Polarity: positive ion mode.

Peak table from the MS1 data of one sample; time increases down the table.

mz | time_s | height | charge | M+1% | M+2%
182.962 | 404 | 5.0e1 | - | - | -
149.023 | 404 | 4.0e1 | - | - | -
140.993 | 405 | 8.7e1 | - | - | -
182.964 | 406 | 6.4e1 | - | - | -
139.988 | 407 | 7.3e1 | - | - | -
142.989 | 407 | 5.2e1 | - | - | -
177.054 | 409 | 6.0e1 | - | - | -
145.955 | 410 | 1.0e2 | - | - | -
602.306 | 411 | 3.6e1 | - | - | -
304.976 | 411 | 3.7e1 | - | - | -
449.094 | 413 | 6.0e1 | - | - | -
138.979 | 414 | 1.3e2 | - | - | -
579.161 | 415 | 4.1e1 | - | - | -
186.972 | 419 | 9.0e1 | - | - | -
114.959 | 419 | 4.6e1 | - | - | -
182.959 | 422 | 6.0e1 | - | - | -
579.155 | 423 | 6.9e1 | - | - | -
321.203 | 423 | 4.8e1 | - | - | -
114.958 | 423 | 4.0e1 | - | - | -
882.388 | 424 | 7.0e1 | 1 | 39 | 23
186.980 | 424 | 6.3e1 | - | - | -
178.989 | 426 | 5.3e1 | - | - | -
141.961 | 426 | 5.8e1 | - | - | -
140.955 | 427 | 1.0e2 | - | - | -
178.991 | 428 | 5.2e1 | - | - | -
141.957 | 429 | 6.0e1 | - | - | -
186.978 | 430 | 9.4e1 | - | - | -
139.988 | 430 | 7.1e1 | - | - | -
600.293 | 431 | 8.3e1 | 1 | 46 | -
100.959 | 431 | 4.4e1 | - | - | -
111.519 | 432 | 3.5e1 | - | - | -
114.958 | 433 | 4.4e1 | - | - | -
142.987 | 434 | 4.3e1 | - | - | -
178.991 | 435 | 5.6e1 | - | - | -
182.959 | 437 | 5.7e1 | - | - | -
226.178 | 438 | 6.4e1 | - | - | -
324.986 | 439 | 6.0e1 | - | - | -
474.115 | 439 | 3.6e1 | - | - | -
322.989 | 439 | 1.3e2 | - | - | -
396.218 | 440 | 3.6e1 | - | - | -
